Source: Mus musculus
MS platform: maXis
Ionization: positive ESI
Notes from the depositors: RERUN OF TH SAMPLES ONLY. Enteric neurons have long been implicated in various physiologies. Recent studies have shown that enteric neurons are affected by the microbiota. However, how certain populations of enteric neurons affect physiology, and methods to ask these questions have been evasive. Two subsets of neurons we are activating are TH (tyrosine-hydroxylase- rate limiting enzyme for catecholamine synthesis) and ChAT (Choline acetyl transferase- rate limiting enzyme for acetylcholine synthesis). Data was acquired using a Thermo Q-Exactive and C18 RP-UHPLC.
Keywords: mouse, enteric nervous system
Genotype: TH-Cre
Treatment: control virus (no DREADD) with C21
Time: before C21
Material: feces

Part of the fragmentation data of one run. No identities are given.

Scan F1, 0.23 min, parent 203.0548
ions = [(71.059,996),(84.043,1156),(84.081,2076),(96.043,1989),(96.080,753),(98.059,824),(100.075,807),(102.091,790),(110.973,853),(112.075,715),(113.057,1139),(114.065,10000),(118.920,740),(126.054,1202),(128.070,4468),(130.086,878),(138.053,1934),(138.965,681),(140.069,807),(142.050,769),(142.085,1450),(144.065,1530),(146.046,748),(156.066,1794),(156.974,1392),(158.081,1555),(174.985,1261),(184.129,900)]

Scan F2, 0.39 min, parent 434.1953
ions = [(112.039,922),(112.112,931),(127.085,1309),(139.084,654),(146.027,654),(151.087,609),(156.153,539),(159.058,1526),(169.096,4800),(170.101,765),(198.164,705),(201.069,2859),(235.055,770),(240.167,982),(257.199,972),(267.187,775),(272.143,589),(274.156,539),(289.168,871),(304.121,806),(306.127,539),(323.155,2693),(347.158,604),(374.166,1486),(392.182,2271),(416.184,665),(417.168,821),(434.190,10000)]

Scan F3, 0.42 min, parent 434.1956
ions = [(72.080,1064),(112.039,849),(112.111,1076),(127.086,3306),(153.104,764),(159.057,1110),(168.108,759),(169.097,10000),(170.100,1189),(183.112,1721),(201.070,3664),(202.070,793),(218.086,697),(235.056,1931),(240.172,1201),(246.127,714),(257.195,1976),(272.141,1132),(304.113,872),(306.129,1631),(323.157,2090),(363.115,861),(368.231,702),(374.167,923),(376.157,804),(392.175,1450),(393.181,1251),(416.179,1665)]

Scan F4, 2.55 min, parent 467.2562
ions = [(191.115,789),(201.126,508),(205.059,508),(252.170,707),(318.219,1245),(320.224,456),(350.057,473),(362.205,2239),(380.217,456),(423.263,608),(425.239,1146),(426.234,508),(465.236,520),(467.249,10000)]

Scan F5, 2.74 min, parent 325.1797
ions = [(83.047,270),(101.060,528),(125.069,274),(126.054,924),(138.076,160),(151.084,218),(189.102,258),(207.113,1840),(208.117,362),(225.124,3335),(226.130,258),(262.926,258),(307.166,788),(325.175,10000)]

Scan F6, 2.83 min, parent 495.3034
ions = [(100.076,562),(112.112,518),(202.064,493),(220.934,726),(350.175,499),(421.211,669),(452.255,739),(453.253,480),(466.270,2859),(478.272,1143),(495.298,10000)]

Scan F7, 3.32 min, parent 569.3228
ions = [(109.100,5000),(191.065,4775),(241.074,4550),(245.111,10000),(437.193,4943)]

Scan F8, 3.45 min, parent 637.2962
ions = [(140.070,1887),(148.073,1249),(164.072,1414),(166.086,2581),(167.089,671),(253.128,611),(261.124,941),(287.142,1710),(307.165,748),(311.140,4543),(312.142,2563),(313.118,1508),(313.153,1337),(314.158,611),(337.117,3442),(338.126,1887),(339.132,1523),(340.130,555),(385.140,836),(452.219,10000),(453.218,3608),(454.226,748),(478.194,2937),(479.204,1304),(480.206,1089),(593.291,765),(619.276,3960),(620.281,858)]

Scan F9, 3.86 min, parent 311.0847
ions = [(92.049,1904),(93.054,172),(108.043,3376),(109.047,234),(110.059,172),(125.057,210),(127.050,396),(141.052,311),(154.060,876),(155.068,704),(156.010,3943),(156.076,10000),(157.014,332),(157.079,696),(158.006,158),(173.057,781),(218.022,1109),(230.079,377),(245.102,1282),(246.105,163),(311.080,2196)]

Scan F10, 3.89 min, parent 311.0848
ions = [(65.039,111),(92.049,2625),(93.054,220),(108.044,3926),(109.047,172),(110.059,173),(124.050,118),(125.058,258),(126.065,112),(127.050,391),(141.052,464),(154.061,999),(155.067,713),(156.010,3662),(156.076,10000),(157.013,231),(157.079,603),(158.007,105),(173.057,864),(218.022,896),(230.079,457),(245.103,1029),(246.106,125)]

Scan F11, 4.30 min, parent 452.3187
ions = [(83.061,1006),(95.057,1124),(110.071,9869),(111.073,1905),(112.090,1310),(121.102,1026),(133.101,1310),(144.101,1114),(156.076,10000),(157.103,821),(159.114,1055),(201.160,997),(253.195,753),(320.989,762),(323.220,762),(406.305,5982),(407.303,2541),(408.329,791)]

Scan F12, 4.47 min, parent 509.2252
ions = [(411.251,10000),(412.253,2406),(413.258,526),(429.261,2776),(430.265,556),(431.269,181),(483.231,331)]

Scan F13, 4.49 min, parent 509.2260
ions = [(371.259,511),(393.241,461),(411.250,10000),(412.251,2361),(413.260,605),(414.269,690),(429.258,3518),(430.264,1082)]

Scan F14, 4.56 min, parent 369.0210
ions = [(95.083,977),(105.069,1410),(107.084,2546),(119.086,2358),(121.100,1040),(131.084,1346),(133.100,2080),(145.099,2114),(147.118,2114),(157.099,1152),(159.115,1731),(161.132,1591),(171.116,1346),(185.131,1863),(187.150,1075),(199.148,2791),(201.162,1765),(207.137,1382),(211.147,2576),(213.162,5347),(215.182,1089),(227.177,1193),(229.156,1403),(239.180,1221),(254.204,2358),(261.181,1047),(301.218,1354),(355.262,10000)]

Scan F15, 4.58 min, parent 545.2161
ions = [(171.117,380),(253.193,333),(299.171,857),(300.184,602),(355.259,1104),(393.208,1215),(409.181,602),(411.218,1979),(411.277,283),(412.230,527),(427.185,305),(429.233,2408),(429.301,1305),(430.238,710),(447.245,1982),(448.251,462),(465.256,875),(466.260,326),(469.207,369),(491.181,978),(509.187,1423),(510.203,412),(525.321,358),(527.199,5640),(528.200,1290),(529.194,688),(530.204,276),(543.329,10000)]

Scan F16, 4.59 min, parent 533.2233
ions = [(142.938,10000),(144.933,379),(160.950,462),(205.049,161),(355.267,331),(356.265,210),(397.210,136),(411.221,153),(413.265,1411),(414.267,333),(415.238,208),(415.319,582),(417.239,2142),(418.240,592),(431.278,180),(433.235,189),(435.250,775),(436.250,221),(447.246,251),(465.245,185),(531.349,177)]

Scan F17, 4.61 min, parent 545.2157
ions = [(355.265,1943),(356.273,718),(393.210,799),(394.207,724),(409.177,731),(411.225,2098),(412.218,555),(427.209,623),(429.232,3027),(429.295,2581),(430.239,961),(447.244,2201),(465.246,582),(466.263,704),(509.194,934),(525.310,576),(527.199,5293),(528.201,1009),(543.328,10000)]

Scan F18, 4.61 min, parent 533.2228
ions = [(119.083,191),(142.938,10000),(144.940,200),(160.950,242),(180.101,170),(262.924,165),(355.264,181),(413.267,1008),(414.271,246),(417.237,1741),(418.241,505),(435.247,1079),(445.215,194),(447.237,168),(481.247,187),(533.217,2119)]

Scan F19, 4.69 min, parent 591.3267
ions = [(142.937,856),(299.138,2216),(343.170,1050),(344.163,820),(346.196,756),(348.210,849),(406.208,1317),(422.245,583),(464.219,4194),(465.225,2432),(466.235,10000),(467.243,2417),(468.240,885),(471.308,1166),(475.284,612),(481.236,583),(572.274,684),(589.301,2115)]

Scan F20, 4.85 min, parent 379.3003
ions = [(123.116,1345),(129.072,1770),(133.066,1274),(133.099,1469),(135.079,1735),(143.084,1534),(145.100,1256),(147.080,4980),(147.116,1327),(151.074,2360),(161.096,3569),(163.073,3723),(165.087,2266),(175.075,3545),(175.109,2827),(185.095,1487),(189.126,1404),(194.117,1245),(203.105,1357),(227.178,1847),(245.190,5176),(255.173,2495),(273.184,3203),(290.211,1534),(341.246,1982),(344.259,10000),(345.261,2159),(361.284,9395)]

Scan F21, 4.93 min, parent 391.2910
ions = [(95.084,921),(105.070,1438),(107.084,783),(109.101,884),(119.085,722),(131.085,1071),(133.100,2096),(135.117,1678),(145.100,1547),(147.116,2346),(149.131,727),(157.099,716),(159.115,7349),(160.120,1149),(161.131,2319),(173.132,1825),(177.126,963),(185.131,1316),(187.147,695),(195.138,685),(199.148,1809),(213.162,1444),(215.177,704),(319.241,873),(337.253,2443),(355.263,10000),(356.266,2029),(373.272,1794)]

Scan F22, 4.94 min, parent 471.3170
ions = [(91.052,512),(133.098,475),(145.102,732),(147.115,798),(159.116,1273),(173.130,999),(175.147,784),(177.162,690),(199.148,467),(337.241,644),(355.261,2358),(373.277,804),(411.223,624),(417.235,632),(428.266,627),(429.231,2917),(430.236,1136),(431.277,10000),(432.281,1884),(437.269,495),(437.778,776),(438.274,478),(446.275,732),(446.786,652),(447.242,5103),(448.244,1448),(463.243,598),(465.252,964)]

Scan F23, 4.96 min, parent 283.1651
ions = [(81.068,1236),(95.083,1815),(105.070,1799),(119.086,1013),(130.047,1008),(133.100,1086),(143.084,1313),(145.100,2250),(147.115,1882),(150.066,1179),(159.116,1169),(163.072,1184),(187.100,1071),(190.091,1107),(191.107,1199),(196.094,1975),(197.106,4065),(200.112,1624),(201.161,1003),(205.101,1210),(206.112,7505),(214.110,1945),(215.118,7974),(223.117,1520),(224.124,10000),(233.127,1975),(239.178,1008),(269.108,1406)]

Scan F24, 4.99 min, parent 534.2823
ions = [(411.226,674),(429.231,2310),(430.238,456),(431.239,192),(447.241,6982),(448.246,1711),(449.248,288),(465.253,10000),(466.258,2827),(467.255,507),(469.235,192),(474.746,182),(481.242,545),(483.263,4019),(484.267,507),(493.245,482),(511.258,1224),(512.261,396),(531.327,245)]

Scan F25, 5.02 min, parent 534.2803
ions = [(144.103,1183),(146.111,498),(161.131,492),(163.110,537),(411.217,1171),(419.241,569),(429.233,2556),(430.229,563),(447.240,8228),(448.245,2394),(463.235,543),(465.253,10000),(466.259,3286),(467.256,1061),(483.262,3408),(485.264,530),(493.244,970),(511.267,1553)]

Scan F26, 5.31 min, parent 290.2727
ions = [(88.075,1143),(170.043,465),(242.248,10000),(243.251,1520),(290.270,3040)]

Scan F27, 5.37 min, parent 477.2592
ions = [(107.086,296),(119.085,366),(149.134,443),(156.086,281),(159.117,381),(395.228,735),(396.235,473),(413.234,1652),(431.246,6147),(432.248,2756),(433.234,281),(447.239,321),(449.258,10000),(450.261,2419),(451.258,451),(453.257,565),(465.252,650),(467.264,1042)]

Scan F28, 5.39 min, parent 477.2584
ions = [(203.186,603),(395.227,1239),(413.240,2035),(431.245,5498),(432.252,2710),(449.258,10000),(450.260,2590),(451.259,504),(465.251,590),(474.322,603)]

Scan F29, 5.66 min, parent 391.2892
ions = [(105.069,731),(107.085,1311),(121.101,1145),(133.100,1134),(135.117,752),(145.100,6245),(146.103,768),(147.116,1929),(149.131,2145),(159.116,1385),(161.131,1654),(173.131,858),(185.131,891),(187.147,883),(199.147,2576),(201.163,1805),(213.163,1671),(215.178,2301),(227.142,751),(227.179,1172),(245.153,817),(309.257,10000),(310.260,2101),(319.241,891),(337.252,2351),(355.263,4861),(356.265,1145),(373.273,742)]

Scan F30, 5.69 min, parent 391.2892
ions = [(95.085,823),(105.070,1072),(107.084,878),(119.085,897),(121.100,1156),(133.101,1371),(145.101,8398),(146.103,939),(147.115,1962),(149.132,2357),(159.117,999),(161.133,1180),(163.147,789),(175.147,986),(185.132,892),(199.147,2832),(201.161,1956),(213.163,1699),(215.178,3044),(227.178,1407),(245.153,1036),(259.168,789),(309.257,10000),(310.262,2260),(319.242,1014),(337.252,2454),(355.261,5283),(356.263,1049)]

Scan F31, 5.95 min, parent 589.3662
ions = [(93.067,562),(97.101,751),(99.080,451),(105.069,668),(107.048,580),(107.084,3191),(109.065,994),(110.068,603),(113.060,880),(121.101,1073),(125.058,939),(125.095,4387),(126.098,424),(129.060,401),(149.094,6299),(167.106,10000),(168.109,668),(185.116,6558),(203.125,972),(271.157,364),(299.139,557),(351.217,2274),(352.218,424),(369.227,1165),(387.240,958),(547.291,737),(563.304,483),(565.304,999)]

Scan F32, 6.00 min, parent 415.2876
ions = [(95.085,724),(109.100,494),(119.083,1193),(133.102,783),(135.117,958),(147.116,1592),(149.134,739),(159.112,519),(161.130,1691),(163.146,529),(167.106,494),(181.125,519),(195.135,549),(201.159,569),(203.180,634),(211.149,519),(212.152,519),(213.163,759),(215.178,819),(221.153,464),(243.212,534),(247.170,684),(261.181,474),(357.277,4455),(358.281,983),(359.283,604),(395.219,509),(413.267,10000)]

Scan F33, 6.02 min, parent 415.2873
ions = [(105.072,258),(119.089,302),(135.082,341),(135.115,241),(147.116,460),(149.131,280),(161.130,560),(175.147,430),(188.082,211),(201.163,249),(221.144,255),(247.169,322),(275.200,333),(331.215,261),(339.272,294),(355.266,227),(357.277,1350),(358.283,244),(395.220,333),(413.266,2830),(415.281,10000)]

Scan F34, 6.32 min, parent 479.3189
ions = [(479.313,10000)]

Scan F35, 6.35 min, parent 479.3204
ions = [(171.119,9271),(395.218,10000)]

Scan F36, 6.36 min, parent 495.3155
ions = [(493.288,10000)]

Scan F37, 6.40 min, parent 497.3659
ions = [(109.097,328),(495.311,2135),(497.360,10000)]

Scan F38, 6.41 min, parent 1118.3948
ions = [(497.360,4316),(498.366,1294),(499.366,228),(515.365,195),(644.010,10000),(645.015,1218),(646.028,188)]

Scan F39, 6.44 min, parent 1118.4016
ions = [(497.360,3926),(498.364,1335),(644.011,10000),(645.015,1290),(646.009,171)]

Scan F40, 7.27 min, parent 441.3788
ions = [(95.085,8433),(107.084,6562),(109.100,6792),(111.080,4111),(119.084,4182),(121.100,6113),(133.100,6704),(135.116,8354),(147.116,6055),(149.132,7324),(159.117,5195),(161.132,8267),(163.148,10000),(173.131,5132),(175.147,9194),(177.164,5933),(187.147,3557),(189.163,5801),(191.179,3162),(201.162,6519),(203.179,9443),(204.182,3049),(215.178,5454),(221.188,4575),(229.195,9175),(247.204,4126),(257.225,3137),(423.361,5693)]

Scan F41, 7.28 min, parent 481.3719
ions = [(109.101,530),(135.115,995),(137.132,473),(147.118,407),(149.132,725),(159.116,424),(161.130,632),(163.146,1265),(173.133,371),(175.147,482),(177.159,486),(178.171,385),(189.162,601),(191.187,513),(193.158,424),(201.162,1074),(203.180,1013),(219.174,570),(227.182,460),(229.193,663),(233.191,628),(247.206,495),(273.227,345),(383.328,446),(423.360,1472),(441.369,429),(479.307,345),(481.365,10000)]

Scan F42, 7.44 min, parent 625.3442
ions = [(331.951,119),(351.960,144),(393.968,267),(413.976,216),(415.972,151),(455.987,282),(475.993,288),(477.989,410),(540.007,1235),(541.008,276),(558.017,395),(622.029,10000),(623.030,2749)]

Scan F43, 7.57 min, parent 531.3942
ions = [(531.263,1069),(531.387,10000)]

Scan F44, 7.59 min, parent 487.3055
ions = [(157.100,1347),(263.049,4133),(319.110,7945),(320.107,1425),(321.278,1316),(375.173,10000),(376.178,1254)]

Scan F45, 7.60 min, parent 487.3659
ions = [(160.957,309),(187.039,315),(263.046,449),(319.109,1326),(320.116,419),(321.275,233),(375.172,1479),(376.174,332),(487.360,10000)]

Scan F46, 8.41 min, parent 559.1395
ions = [(557.411,10000)]

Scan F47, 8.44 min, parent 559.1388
ions = [(181.087,212),(358.355,223),(559.131,10000)]

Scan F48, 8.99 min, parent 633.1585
ions = [(162.908,67),(227.028,68),(284.810,102),(300.056,81),(301.054,76),(355.067,95),(357.064,178),(633.151,10000)]

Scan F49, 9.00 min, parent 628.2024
ions = [(149.045,728),(167.055,1566),(184.889,787),(223.063,4724),(225.042,1770),(266.997,1304),(281.051,2607),(285.009,2795),(299.061,3335),(300.062,1177),(300.806,779),(339.039,838),(341.025,728),(355.069,10000),(356.073,4817),(357.067,1236),(359.024,2227),(360.023,1219),(361.027,1422),(371.105,1287),(372.098,1143),(373.097,1135),(429.094,695),(430.092,1211),(625.037,1329),(625.297,711)]

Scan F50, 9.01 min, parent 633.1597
ions = [(184.892,5598),(223.067,5062),(225.045,3745),(242.842,3376),(355.065,3745),(356.076,5144),(357.070,10000)]

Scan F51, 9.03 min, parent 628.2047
ions = [(184.889,2864),(223.064,2468),(224.063,1425),(225.043,3401),(266.997,2152),(281.051,1471),(282.052,1930),(285.009,4399),(299.062,6738),(300.065,1630),(341.016,2881),(355.068,10000),(356.072,3577),(357.068,2057),(371.102,2881),(625.039,2610),(626.351,2136)]
